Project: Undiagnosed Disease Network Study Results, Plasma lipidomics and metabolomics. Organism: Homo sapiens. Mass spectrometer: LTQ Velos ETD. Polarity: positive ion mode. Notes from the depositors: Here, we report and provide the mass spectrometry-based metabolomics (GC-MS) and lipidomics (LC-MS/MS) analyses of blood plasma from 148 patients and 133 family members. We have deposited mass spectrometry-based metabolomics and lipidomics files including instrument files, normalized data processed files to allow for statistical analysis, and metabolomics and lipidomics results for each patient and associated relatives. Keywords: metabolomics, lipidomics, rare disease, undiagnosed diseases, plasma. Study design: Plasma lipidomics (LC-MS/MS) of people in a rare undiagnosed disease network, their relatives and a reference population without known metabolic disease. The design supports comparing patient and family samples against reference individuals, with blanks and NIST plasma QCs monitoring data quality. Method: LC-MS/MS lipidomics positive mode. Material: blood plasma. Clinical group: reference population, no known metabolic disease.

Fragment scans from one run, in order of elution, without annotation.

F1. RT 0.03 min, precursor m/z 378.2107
361.2337:1.00
360.3398:0.66
343.2385:0.18
342.3765:0.13
318.1463:0.16
315.3310:0.13
311.2910:0.16
248.2336:0.36
157.0792:0.45
141.0571:0.32
113.1107:0.27
109.1259:0.17
99.0842:0.43
97.0506:0.33

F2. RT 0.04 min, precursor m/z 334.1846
317.1235:1.00
316.1519:0.51
299.2043:0.17
171.1496:0.29
169.1363:0.30
157.0499:0.19
149.1374:0.18
115.0617:0.24
112.9842:0.26
111.1517:0.13
109.0869:0.18
101.0861:0.28
99.0423:0.15
97.0581:0.35

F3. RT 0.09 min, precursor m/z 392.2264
375.2874:1.00
374.1908:0.62
357.2852:0.30
346.2809:0.09
329.2168:0.13
262.3088:0.10
171.2103:0.10
157.0430:0.21
149.0822:0.10
123.0943:0.13
115.0704:0.13
113.0416:0.23
111.1260:0.10
99.0230:0.27

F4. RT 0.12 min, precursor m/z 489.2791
480.8911:0.71
477.9868:0.20
472.3151:0.71
471.3059:1.00
454.3912:0.24
453.4529:0.17
445.4212:0.14
443.3538:0.22
429.1545:0.26
413.2875:0.15
401.2766:0.18
369.2432:0.14
359.2309:0.21
211.1190:0.12

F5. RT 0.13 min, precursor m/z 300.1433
283.0916:1.00
282.0943:0.33
272.1878:0.03
265.1861:0.06
264.1687:0.03
258.2281:0.02
255.1634:0.08
254.1805:0.10
242.0441:0.02
241.3055:0.03
237.0806:0.04
223.1236:0.05
199.0992:0.03
155.1522:0.02

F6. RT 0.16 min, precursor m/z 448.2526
431.2301:1.00
430.3761:0.32
413.1817:0.36
385.3418:0.13
371.2715:0.21
318.2292:0.36
169.0691:0.22
157.0906:0.18
141.0649:0.16
123.0712:0.20
115.0678:0.18
111.1528:0.11
109.1037:0.12
97.0974:0.13

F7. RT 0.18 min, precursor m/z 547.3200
530.3678:0.73
529.4755:1.00
528.7646:0.74
512.3948:0.35
503.4473:0.17
489.3440:0.26
487.2740:0.34
473.4189:0.13
471.3975:0.13
470.3609:0.15
449.2329:0.19
427.2669:0.32
417.3275:0.48
169.1027:0.13

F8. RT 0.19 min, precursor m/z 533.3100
533.3113:0.59
524.8496:0.77
516.3234:0.68
515.2277:1.00
498.3223:0.38
489.3163:0.16
475.3210:0.17
473.3214:0.40
470.3086:0.14
445.1975:0.18
435.1625:0.14
403.2475:0.28
343.0424:0.12
255.0461:0.16

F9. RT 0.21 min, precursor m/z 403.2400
386.2354:1.00
385.2987:0.93
384.4000:0.19
368.1722:0.14
367.0538:0.14
357.3514:0.10
343.3099:0.25
329.1567:0.18
327.2545:0.10
305.1864:0.14
284.3333:0.12
283.2713:0.42
271.2255:0.11
255.3013:0.13

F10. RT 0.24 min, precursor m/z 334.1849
317.2456:1.00
316.2431:0.59
298.9513:0.30
215.1537:0.11
204.1564:0.10
171.1492:0.26
169.1838:0.25
167.0449:0.13
157.1287:0.21
149.1681:0.19
113.1428:0.25
111.1235:0.13
99.0179:0.29
97.0970:0.26

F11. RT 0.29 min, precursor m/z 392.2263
375.1385:1.00
374.2205:0.64
373.2573:0.17
357.1447:0.37
329.3036:0.15
171.0964:0.13
157.0843:0.30
149.0079:0.15
125.1559:0.12
115.0982:0.17
113.0551:0.23
111.0511:0.12
99.0296:0.25
97.0478:0.24

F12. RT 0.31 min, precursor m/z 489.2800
480.9052:0.65
472.3648:0.61
471.2769:1.00
454.3740:0.14
453.4565:0.10
445.2630:0.15
443.3983:0.16
431.3952:0.17
429.2254:0.18
425.2060:0.09
401.3230:0.24
369.2726:0.12
359.3311:0.11
285.1540:0.10

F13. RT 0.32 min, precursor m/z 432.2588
416.2715:1.00
415.3264:0.57
398.3142:0.10
397.4361:0.10
387.3308:0.06
382.3119:0.06
375.3065:0.07
373.3283:0.15
370.3118:0.07
323.0213:0.08
321.1603:0.07
319.1373:0.06
313.1163:0.08
303.2777:0.07

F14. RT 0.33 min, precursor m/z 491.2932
491.2913:0.92
475.3060:0.93
474.4058:1.00
473.5325:0.17
457.3124:0.52
447.3107:0.12
432.2841:0.28
429.1308:0.12
415.2754:0.14
362.2501:0.40
157.1437:0.20
139.1438:0.12
123.1074:0.16
111.0593:0.14

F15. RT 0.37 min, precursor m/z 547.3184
530.3896:0.55
529.5191:1.00
528.8253:0.44
512.3245:0.29
503.4488:0.20
489.3886:0.20
487.4159:0.23
471.4121:0.14
470.3999:0.13
459.4812:0.15
449.1863:0.25
427.2894:0.18
417.1552:0.61
401.4132:0.13

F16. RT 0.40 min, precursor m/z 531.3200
514.2368:0.83
513.2546:1.00
496.3313:0.41
487.2356:0.20
485.3489:0.21
473.3036:0.33
471.2362:0.23
455.2478:0.20
443.2693:0.31
433.1628:0.32
411.2765:0.25
401.1946:0.54
325.2122:0.17
283.1126:0.16

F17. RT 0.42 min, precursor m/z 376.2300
359.3093:1.00
358.3914:0.15
357.6628:0.07
341.1496:0.39
331.3192:0.06
313.2426:0.07
299.1439:0.06
246.3026:0.05
169.1409:0.05
157.0726:0.51
115.1140:0.06
113.1321:0.09
99.1332:0.37
97.0892:0.13

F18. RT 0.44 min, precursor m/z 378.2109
361.2209:1.00
360.2271:0.80
343.2863:0.26
290.2212:0.21
248.2162:0.41
171.1545:0.14
157.1229:0.51
142.1351:0.17
141.1402:0.25
137.1548:0.16
125.0890:0.12
115.0636:0.54
111.0973:0.20
99.0336:0.62

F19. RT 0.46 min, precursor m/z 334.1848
317.1312:1.00
316.2299:0.48
299.2246:0.22
204.2072:0.10
171.0873:0.24
169.1375:0.13
157.1233:0.18
149.1617:0.15
115.1338:0.14
113.1028:0.16
111.0963:0.10
101.0518:0.21
99.1371:0.20
97.1256:0.36

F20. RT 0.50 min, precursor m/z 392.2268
375.1976:1.00
374.2459:0.69
373.2685:0.15
357.2676:0.32
356.1923:0.09
347.3249:0.10
329.3137:0.15
157.1375:0.23
149.0955:0.11
123.1537:0.14
115.1252:0.14
113.0721:0.30
99.0756:0.25
97.0958:0.17

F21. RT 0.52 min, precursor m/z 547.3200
530.3222:0.82
529.3735:1.00
528.6182:0.53
512.3516:0.34
511.3609:0.12
503.3818:0.26
489.2366:0.21
487.3287:0.32
473.2394:0.19
471.3677:0.16
459.3219:0.17
449.1511:0.28
417.2155:0.57
347.2378:0.12

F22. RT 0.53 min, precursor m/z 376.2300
359.2106:1.00
358.3177:0.24
341.3066:0.44
331.2964:0.06
313.2658:0.09
299.2556:0.07
246.1553:0.05
183.2043:0.05
169.1539:0.10
157.0403:0.56
123.0893:0.06
115.1467:0.08
111.1150:0.08
109.1244:0.07

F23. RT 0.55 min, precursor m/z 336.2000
319.2326:0.63
318.2453:1.00
301.2103:0.08
300.3145:0.13
290.3288:0.08
278.3405:0.07
276.2079:0.13
273.1169:0.07
248.2322:0.13
171.1177:0.09
131.1298:0.08
113.0907:0.10
101.1000:0.12
97.0273:0.14

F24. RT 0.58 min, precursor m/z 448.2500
431.2460:1.00
430.3557:0.27
413.2682:0.31
397.2982:0.11
385.1541:0.12
371.2073:0.18
318.1833:0.42
169.0962:0.26
157.0759:0.11
141.1484:0.09
123.1273:0.13
115.0793:0.14
113.0553:0.13
99.1221:0.18

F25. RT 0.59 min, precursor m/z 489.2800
480.8711:1.00
472.2606:0.91
471.3211:1.00
470.7206:0.21
454.2362:0.21
445.3739:0.15
431.2312:0.18
429.2763:0.23
401.1957:0.16
391.1297:0.13
369.2696:0.15
359.2751:0.29
357.1391:0.15
283.2299:0.12

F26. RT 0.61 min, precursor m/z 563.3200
554.4670:0.20
546.3799:0.33
545.2764:1.00
528.3466:0.28
519.4199:0.13
517.4714:0.12
505.2916:0.13
503.2846:0.33
487.5854:0.14
475.4189:0.16
465.1475:0.24
433.4144:0.25
405.2987:0.14
377.2152:0.11

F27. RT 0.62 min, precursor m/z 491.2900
474.2931:0.56
473.3122:1.00
472.3168:0.11
456.2488:0.21
455.3115:0.13
447.3460:0.15
445.4592:0.09
433.2625:0.11
431.2997:0.26
429.3245:0.10
403.2766:0.18
393.1666:0.08
361.2209:0.12
291.2521:0.08

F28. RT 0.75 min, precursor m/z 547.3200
530.2889:0.72
529.3849:1.00
528.6713:0.56
512.3055:0.40
511.2379:0.14
503.3020:0.19
501.4290:0.13
489.2927:0.22
487.2603:0.31
449.1510:0.19
433.2030:0.13
427.2927:0.22
417.2365:0.53
415.2584:0.14

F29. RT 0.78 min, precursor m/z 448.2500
431.1968:1.00
430.2690:0.26
413.1840:0.29
403.0203:0.12
371.2223:0.13
318.2146:0.36
169.1633:0.24
157.0579:0.16
123.0590:0.12
115.0085:0.15
113.0015:0.13
111.0697:0.13
109.0860:0.13
97.1241:0.14

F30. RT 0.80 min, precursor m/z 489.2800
480.8814:0.81
472.2708:0.81
471.2379:1.00
454.3607:0.15
445.2627:0.12
444.3322:0.13
429.2308:0.28
425.3657:0.14
413.3611:0.16
401.1526:0.22
391.2249:0.17
369.2010:0.19
359.2823:0.25
357.2403:0.14

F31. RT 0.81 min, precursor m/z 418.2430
402.2086:0.51
401.2391:1.00
384.1944:0.11
383.2530:0.12
375.2409:0.12
373.2812:0.12
361.2437:0.12
359.1848:0.20
342.2091:0.09
331.1475:0.09
299.1737:0.09
293.1786:0.09
275.1649:0.19
127.1623:0.11

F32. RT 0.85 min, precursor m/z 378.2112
361.1756:0.99
360.2996:0.80
343.1664:0.29
248.2414:0.40
157.0647:0.43
142.0874:0.26
141.0817:0.34
123.1412:0.40
115.0627:0.51
113.1078:0.44
111.1093:0.43
101.0412:0.31
99.1334:1.00
97.0525:0.73

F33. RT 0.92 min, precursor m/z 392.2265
375.2122:1.00
374.3088:0.67
373.3488:0.17
357.2922:0.37
341.2802:0.11
329.2761:0.24
262.2271:0.12
157.0383:0.22
153.0822:0.12
123.1491:0.14
115.1149:0.14
113.1456:0.22
111.1346:0.13
109.0873:0.10

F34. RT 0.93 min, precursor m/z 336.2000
319.1772:0.51
318.2063:1.00
301.2939:0.14
300.2010:0.09
285.2237:0.11
278.1501:0.09
276.2702:0.15
222.1776:0.10
131.1339:0.12
123.1295:0.15
115.1266:0.14
101.0812:0.11
99.1043:0.07
97.1036:0.09

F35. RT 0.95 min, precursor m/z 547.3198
547.3246:0.50
530.4787:0.44
529.4706:1.00
528.6968:0.48
512.3365:0.33
511.3112:0.11
503.3474:0.18
489.3835:0.18
487.3284:0.14
459.3542:0.13
449.1121:0.15
427.1714:0.11
417.2558:0.37
359.2285:0.12

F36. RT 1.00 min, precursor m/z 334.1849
317.1566:1.00
316.3427:0.74
299.2812:0.20
274.2704:0.15
204.1325:0.11
171.2171:0.25
169.1650:0.38
157.1188:0.21
149.1838:0.25
123.0859:0.14
113.0788:0.35
109.1264:0.26
101.0328:0.36
99.1368:0.27

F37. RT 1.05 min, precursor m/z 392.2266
375.1620:1.00
374.3194:0.62
357.1571:0.40
341.2843:0.12
329.1089:0.14
171.1843:0.13
157.0446:0.25
123.1165:0.12
115.1325:0.16
113.0333:0.29
111.0648:0.14
101.0644:0.12
99.0086:0.26
97.0472:0.22

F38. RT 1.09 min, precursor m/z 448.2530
431.2354:1.00
430.4366:0.30
429.3225:0.11
413.1797:0.32
385.2133:0.12
371.1018:0.13
318.2562:0.34
169.0584:0.30
157.0560:0.13
123.0811:0.16
115.1179:0.20
109.0768:0.13
99.0797:0.14
97.1302:0.14

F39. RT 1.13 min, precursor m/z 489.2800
480.8506:0.81
472.2708:0.67
471.2998:1.00
470.3435:0.10
454.3174:0.33
445.3603:0.12
443.3654:0.12
431.2587:0.11
429.3155:0.23
401.2685:0.11
375.1759:0.11
369.3165:0.17
359.2716:0.18
283.0398:0.10

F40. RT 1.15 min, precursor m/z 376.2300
376.2261:0.09
359.1693:1.00
358.3712:0.22
341.1274:0.46
331.1506:0.10
313.2000:0.07
169.0432:0.08
157.0413:0.50
123.1111:0.10
115.0691:0.08
113.1290:0.09
111.0699:0.07
99.0634:0.37
97.0789:0.11

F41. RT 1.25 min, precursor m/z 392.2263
375.1888:1.00
374.3266:0.55
373.3819:0.16
357.0931:0.40
329.1859:0.19
280.2206:0.12
262.1536:0.12
157.0397:0.23
141.1606:0.11
115.1516:0.12
113.1115:0.31
111.1092:0.16
99.0628:0.27
97.0675:0.20

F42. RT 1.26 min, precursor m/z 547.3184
547.3126:0.94
530.3463:0.77
529.4062:1.00
528.6442:0.47
512.3056:0.42
511.5301:0.18
489.3455:0.20
487.2739:0.28
471.3163:0.16
459.1653:0.23
449.0534:0.25
427.2318:0.16
417.2122:0.52
374.4005:0.13

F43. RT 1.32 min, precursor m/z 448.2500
431.2057:1.00
430.3131:0.31
413.1492:0.40
385.2073:0.14
371.2427:0.13
318.1810:0.41
169.1016:0.26
157.1053:0.16
141.0466:0.12
123.0330:0.20
115.0090:0.14
113.1090:0.12
111.0203:0.10
99.0210:0.15

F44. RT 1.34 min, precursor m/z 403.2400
386.2888:1.00
385.2933:0.97
367.3641:0.17
359.3030:0.12
358.3110:0.14
357.3792:0.20
345.3080:0.16
343.1377:0.31
329.2152:0.23
315.2018:0.13
305.1292:0.19
283.2723:0.42
271.1681:0.15
255.0937:0.18

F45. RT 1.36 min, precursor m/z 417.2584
401.1899:1.00
400.3898:0.19
383.2968:0.27
372.9795:0.11
355.2576:0.09
341.2569:0.15
169.1176:0.05
157.0914:0.05
141.0721:0.05
123.1305:0.07
113.1002:0.10
111.0885:0.06
99.0812:0.11
97.0843:0.05

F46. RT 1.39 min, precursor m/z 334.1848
317.1616:1.00
316.2830:0.48
299.0103:0.29
171.0703:0.41
169.1770:0.32
167.1502:0.19
157.1181:0.27
149.1541:0.21
123.1173:0.18
115.1023:0.18
109.0513:0.17
101.0688:0.34
99.0705:0.27
97.1323:0.36

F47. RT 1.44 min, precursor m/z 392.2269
375.1916:1.00
374.3388:0.63
357.1089:0.46
329.2122:0.22
280.2322:0.11
262.2575:0.12
157.0524:0.25
149.1495:0.16
123.0622:0.15
115.1165:0.13
113.0650:0.33
111.1382:0.11
99.0627:0.35
97.0953:0.15

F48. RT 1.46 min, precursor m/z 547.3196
547.3271:0.84
530.3992:0.92
529.4977:1.00
528.7789:0.75
512.3389:0.32
501.2861:0.18
489.4113:0.32
487.3793:0.30
459.2238:0.41
448.9538:0.27
427.3434:0.18
417.3555:0.52
359.2256:0.18
357.3066:0.19

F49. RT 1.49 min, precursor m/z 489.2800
480.8739:0.51
472.3584:0.78
471.3647:1.00
454.4713:0.10
445.4670:0.15
431.3767:0.15
429.3004:0.23
427.3877:0.10
415.3110:0.09
401.3696:0.14
391.2138:0.14
359.3257:0.18
357.3528:0.09
169.1006:0.09

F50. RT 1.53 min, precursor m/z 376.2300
359.1819:1.00
358.2772:0.20
341.0783:0.45
331.3010:0.06
316.2960:0.08
313.2530:0.10
299.1125:0.10
169.0848:0.08
157.0634:0.59
123.0547:0.07
115.1517:0.06
113.0332:0.12
99.0564:0.37
97.0433:0.11

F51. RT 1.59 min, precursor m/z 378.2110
361.1971:1.00
360.1954:0.81
343.1909:0.30
248.2038:0.40
231.0839:0.21
157.1345:0.72
141.1853:0.36
123.1024:0.33
115.0672:0.64
113.0251:0.56
111.1196:0.34
101.0552:0.21
99.0308:0.86
97.0550:0.68

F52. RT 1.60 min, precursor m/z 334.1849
317.1786:1.00
316.2626:0.52
299.1721:0.25
215.1995:0.16
171.1588:0.27
169.1399:0.41
157.1115:0.33
149.1469:0.15
141.1087:0.17
115.0609:0.25
113.1274:0.27
109.0629:0.15
99.1072:0.16
97.0820:0.39

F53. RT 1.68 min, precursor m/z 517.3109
500.3071:0.78
499.2888:1.00
482.3580:0.29
459.2948:0.23
457.4666:0.23
454.3545:0.16
443.2422:0.14
441.3292:0.18
429.3115:0.22
419.1888:0.23
397.2459:0.22
387.2149:0.38
327.2322:0.23
311.2191:0.17

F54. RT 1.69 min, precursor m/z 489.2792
480.9026:0.74
477.9436:0.12
472.2925:0.66
471.2409:1.00
454.3054:0.19
453.1773:0.15
445.2980:0.12
431.2555:0.17
429.2193:0.28
413.3564:0.09
401.3047:0.12
385.1364:0.10
369.2353:0.16
359.3365:0.25

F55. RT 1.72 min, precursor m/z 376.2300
376.2322:0.09
359.1651:1.00
358.3789:0.24
341.1998:0.37
331.0182:0.07
313.2164:0.07
299.2249:0.06
169.0078:0.08
157.0445:0.55
123.0558:0.09
115.0493:0.07
113.0391:0.10
99.0452:0.34
97.0338:0.12

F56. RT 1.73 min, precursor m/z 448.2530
431.2214:1.00
430.2371:0.26
429.3377:0.13
413.2979:0.31
381.3369:0.10
371.2442:0.14
318.2859:0.34
169.1027:0.33
156.9779:0.13
123.1039:0.15
115.0614:0.13
113.0777:0.12
111.1196:0.12
109.0608:0.13

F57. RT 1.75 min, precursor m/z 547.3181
530.2672:0.90
529.5106:1.00
528.8611:0.86
512.2726:0.38
511.2610:0.20
503.3486:0.14
489.4313:0.24
487.1382:0.47
484.3841:0.20
471.4234:0.17
459.3465:0.17
449.2134:0.26
417.3679:0.56
281.1638:0.15

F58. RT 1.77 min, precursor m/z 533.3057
524.8503:0.73
522.1180:0.13
516.2937:0.66
515.2355:1.00
498.3942:0.20
497.5291:0.15
475.2536:0.20
473.4431:0.19
459.3238:0.12
445.2719:0.09
435.2312:0.13
413.2659:0.11
403.3043:0.22
347.2777:0.08

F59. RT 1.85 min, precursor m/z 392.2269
375.1662:1.00
374.2549:0.60
373.2661:0.16
357.2000:0.36
329.2722:0.12
262.2505:0.11
169.1517:0.09
157.0253:0.25
123.0574:0.11
115.0233:0.13
113.1169:0.25
101.1088:0.12
99.0602:0.25
97.0509:0.19

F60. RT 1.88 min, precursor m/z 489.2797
480.7895:0.84
472.2593:0.88
471.3292:1.00
470.3320:0.16
454.1786:0.23
453.3229:0.12
445.2854:0.15
443.4421:0.13
431.3164:0.26
429.3083:0.23
401.2360:0.17
391.1839:0.15
359.1354:0.30
123.0640:0.14

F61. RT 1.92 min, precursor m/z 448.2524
431.2788:1.00
430.3345:0.29
413.3238:0.35
318.2881:0.37
204.1277:0.11
169.0896:0.30
157.1347:0.16
141.1596:0.12
123.0571:0.13
115.1146:0.15
113.0385:0.16
109.1308:0.13
99.0488:0.11
97.0946:0.13

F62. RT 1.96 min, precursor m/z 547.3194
530.3531:0.54
529.4314:1.00
528.6990:0.48
511.9672:0.39
503.3213:0.12
501.3476:0.17
489.3710:0.15
487.3706:0.21
473.2874:0.14
459.3592:0.22
449.2031:0.12
447.3574:0.12
417.3387:0.50
357.3749:0.15

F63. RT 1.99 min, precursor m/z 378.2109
361.1593:0.81
360.2577:1.00
248.1398:0.45
157.0227:0.51
155.0789:0.14
142.1812:0.19
141.0365:0.30
122.9759:0.39
115.1163:0.52
111.1417:0.23
101.1413:0.27
99.0484:0.67
97.0441:0.35
83.1122:0.16

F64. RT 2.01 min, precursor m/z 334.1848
317.1878:1.00
316.2982:0.54
299.2204:0.13
171.1247:0.27
169.1776:0.32
167.2158:0.17
157.0893:0.21
149.1128:0.25
125.1340:0.10
123.1080:0.10
115.0436:0.27
113.0949:0.16
101.1348:0.32
99.0981:0.30

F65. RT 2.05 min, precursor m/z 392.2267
375.1882:1.00
374.2710:0.48
373.3436:0.14
357.2440:0.33
329.1946:0.13
262.2568:0.15
157.1069:0.26
149.0826:0.11
125.0329:0.10
123.1112:0.14
115.1402:0.14
113.1447:0.20
101.0482:0.12
99.1072:0.28

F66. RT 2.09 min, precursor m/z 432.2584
416.2155:1.00
415.2096:0.75
398.3075:0.14
397.2885:0.20
388.2729:0.07
387.2778:0.14
382.3341:0.09
375.2231:0.12
373.2261:0.16
345.1881:0.08
333.2840:0.11
323.0885:0.08
320.9910:0.12
127.1322:0.07

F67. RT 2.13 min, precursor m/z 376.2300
359.1760:1.00
358.3236:0.23
341.2449:0.37
331.1801:0.07
313.2384:0.05
299.2013:0.10
169.0517:0.09
157.0530:0.46
141.1728:0.06
123.0846:0.10
115.0181:0.07
113.0530:0.10
111.1201:0.06
99.0414:0.37

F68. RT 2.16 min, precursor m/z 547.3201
538.9052:0.60
530.3187:0.68
529.4375:1.00
528.3926:0.30
512.2446:0.26
503.4087:0.19
489.3481:0.20
487.3168:0.18
470.3790:0.15
459.4016:0.10
453.3191:0.10
449.1517:0.23
427.1387:0.21
417.2453:0.33

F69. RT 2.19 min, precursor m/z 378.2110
369.3719:1.00
361.1758:0.87
360.3012:0.79
343.1817:0.35
248.2284:0.24
157.1159:0.47
155.1786:0.19
123.0788:0.18
115.1205:0.50
113.0208:0.35
111.1481:0.28
101.0351:0.19
99.0982:0.55
97.1151:0.26

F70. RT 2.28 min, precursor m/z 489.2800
480.8884:1.00
472.3084:0.43
471.3436:0.81
454.3758:0.12
453.4319:0.10
445.2813:0.08
444.3006:0.07
443.3568:0.15
431.3548:0.10
429.3071:0.11
426.3138:0.08
425.4097:0.09
359.2433:0.13
283.2414:0.07

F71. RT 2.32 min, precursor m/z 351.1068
333.2425:0.63
263.1236:0.45
255.0975:0.45
227.0686:0.46
197.0576:0.39
181.0873:0.30
174.2040:0.32
171.1201:0.73
155.0466:1.00
137.0957:0.44
123.0805:0.98
114.9215:0.30
109.1008:0.33
93.1227:0.31

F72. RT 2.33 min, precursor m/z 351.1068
334.0988:0.07
333.2713:1.00
332.3935:0.09
319.2097:0.13
315.2154:0.11
305.2851:0.20
293.1428:0.14
291.2146:0.15
273.2810:0.17
263.2617:0.06
255.1853:0.07
251.2671:0.09
237.2261:0.10
123.1510:0.12

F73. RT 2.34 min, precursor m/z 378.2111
369.4528:0.25
361.1783:1.00
360.2588:0.98
343.2202:0.17
248.1760:0.21
157.0134:0.47
141.1503:0.27
123.1653:0.27
115.1490:0.32
112.9915:0.33
111.1045:0.23
101.0756:0.19
99.1046:0.50
97.0549:0.34

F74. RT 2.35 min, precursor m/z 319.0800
302.1441:0.91
301.1903:1.00
283.1741:0.09
277.1683:0.06
273.1576:0.24
261.2501:0.07
259.2292:0.14
221.2615:0.07
207.2058:0.05
191.2072:0.09
169.1105:0.05
158.1323:0.06
157.1063:0.17
123.1161:0.06

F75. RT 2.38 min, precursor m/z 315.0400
300.2203:0.03
298.1958:0.08
297.1721:1.00
296.2229:0.06
287.1519:0.42
282.9980:0.76
279.2114:0.07
273.3401:0.04
269.2657:0.15
268.2968:0.04
255.1919:0.15
227.1899:0.03
219.0761:0.06
187.0878:0.07

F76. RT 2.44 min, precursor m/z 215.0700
197.0163:0.07
185.0783:0.03
183.1401:0.03
165.0233:0.12
137.0898:0.03
119.0556:1.00
101.0706:0.23
97.0011:0.12
83.0729:0.18
71.0770:0.08

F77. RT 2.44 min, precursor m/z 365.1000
365.1046:1.00
347.2562:0.01
347.2264:0.01
203.0522:0.20
185.0416:0.13

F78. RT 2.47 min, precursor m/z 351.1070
333.2550:1.00
319.0505:0.48
315.3286:0.15
305.1691:0.11
301.0094:0.12
297.2159:0.07
293.2054:0.14
291.2582:0.10
289.2544:0.07
273.1201:0.60
255.1739:0.15
249.2580:0.07
197.0685:0.09
171.2200:0.09

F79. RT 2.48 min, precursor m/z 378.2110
369.3236:0.11
361.1658:0.61
360.2018:1.00
343.2755:0.16
342.2656:0.11
248.2311:0.41
247.2457:0.12
231.1786:0.22
157.1490:0.48
141.0970:0.29
123.1046:0.35
101.1252:0.38
97.1188:0.56
95.1293:0.25

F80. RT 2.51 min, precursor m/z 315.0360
315.0351:1.00
298.1627:0.05
297.1534:0.15
287.1679:0.06
282.9986:0.87
269.1964:0.02
255.2147:0.02
219.0927:0.07
186.9966:0.02

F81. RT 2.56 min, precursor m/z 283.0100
283.0117:0.35
265.1283:0.49
239.1719:0.17
237.2340:0.08
225.1191:0.09
223.2296:0.11
221.1897:0.13
209.2217:0.07
195.1863:0.28
177.1357:1.00
169.1669:0.05
133.0713:0.88
123.1541:0.07
89.1012:0.66

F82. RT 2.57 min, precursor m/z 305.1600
288.2093:0.18
287.2281:1.00
277.1488:0.17
273.1472:0.52
269.3336:0.12
263.2791:0.12
259.0599:0.49
247.2496:0.11
245.2014:0.29
227.0843:0.35
213.1620:0.30
191.1725:0.10
177.1589:0.10
123.1355:0.12

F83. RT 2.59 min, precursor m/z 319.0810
302.2478:0.44
301.1570:1.00
291.2669:0.15
287.2448:0.08
283.2523:0.10
273.0864:0.37
261.0896:0.09
259.2479:0.30
227.1237:0.24
159.1862:0.09
157.1849:0.16
155.1466:0.07
133.1656:0.08
123.1505:0.09

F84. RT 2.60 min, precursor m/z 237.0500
219.1380:1.00
218.2109:0.07
209.1984:0.04
205.0276:0.18
201.1102:0.08
195.1931:0.05
191.2310:0.10
179.1108:0.20
177.1324:0.15
149.0453:0.04
123.0502:0.13
119.0590:0.06
109.0469:0.06
104.0783:0.07

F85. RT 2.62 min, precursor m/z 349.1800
340.7151:0.15
332.2882:0.15
331.2172:1.00
317.1424:0.20
305.2355:0.13
303.2553:0.20
291.1689:0.42
289.1180:0.79
267.1375:0.23
261.2236:0.31
249.1964:0.29
235.1884:0.46
205.1286:0.14
123.0543:0.15

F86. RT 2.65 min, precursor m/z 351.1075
333.1378:1.00
319.1003:0.55
293.1835:0.35
291.1898:0.71
277.1578:0.19
273.1833:0.64
269.0942:0.44
263.1686:0.32
255.1439:0.18
251.1951:0.24
249.2855:0.28
237.2061:0.39
197.1357:0.17
123.0388:0.26

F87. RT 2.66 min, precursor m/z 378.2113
361.2501:1.00
360.2886:0.97
359.2723:0.25
346.2969:0.28
320.1708:0.33
318.2099:0.36
290.3029:0.23
289.3385:0.47
248.2217:0.54
157.1680:0.39
123.1109:0.25
115.1389:0.38
113.1223:0.23
98.9966:0.79

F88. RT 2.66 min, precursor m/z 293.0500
275.1224:0.97
261.0703:0.93
260.3085:0.12
247.2391:0.06
243.0946:0.21
235.1565:0.10
233.0618:0.20
215.1012:1.00
205.1471:0.13
197.0346:0.48
179.1881:0.08
177.1830:0.07
129.0373:0.13
123.1307:0.06

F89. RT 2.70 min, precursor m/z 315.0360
298.2606:0.07
297.1236:0.33
296.3598:0.04
287.2173:0.07
282.9520:1.00
279.1800:0.03
269.0775:0.10
255.0974:0.10
233.1426:0.06
227.0102:0.03
219.1163:0.04
211.1541:0.03
195.0302:0.03
187.0952:0.09

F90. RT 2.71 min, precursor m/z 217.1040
200.1008:0.05
199.2072:0.39
189.1488:0.14
185.0762:0.10
173.0377:1.00
171.1434:0.13
159.0884:0.11
158.0081:0.07
157.0079:0.05
155.0495:0.17
147.1686:0.09
135.1679:0.05
119.1480:0.08
99.0965:0.06

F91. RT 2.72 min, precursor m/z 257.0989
240.2511:0.10
239.1237:1.00
229.1919:0.10
215.2266:0.10
213.0892:0.18
211.1938:0.32
199.2558:0.12
197.1959:0.19
193.2087:0.09
183.1788:0.10
175.1729:0.40
169.2190:0.19
167.1716:0.09
159.1761:0.48
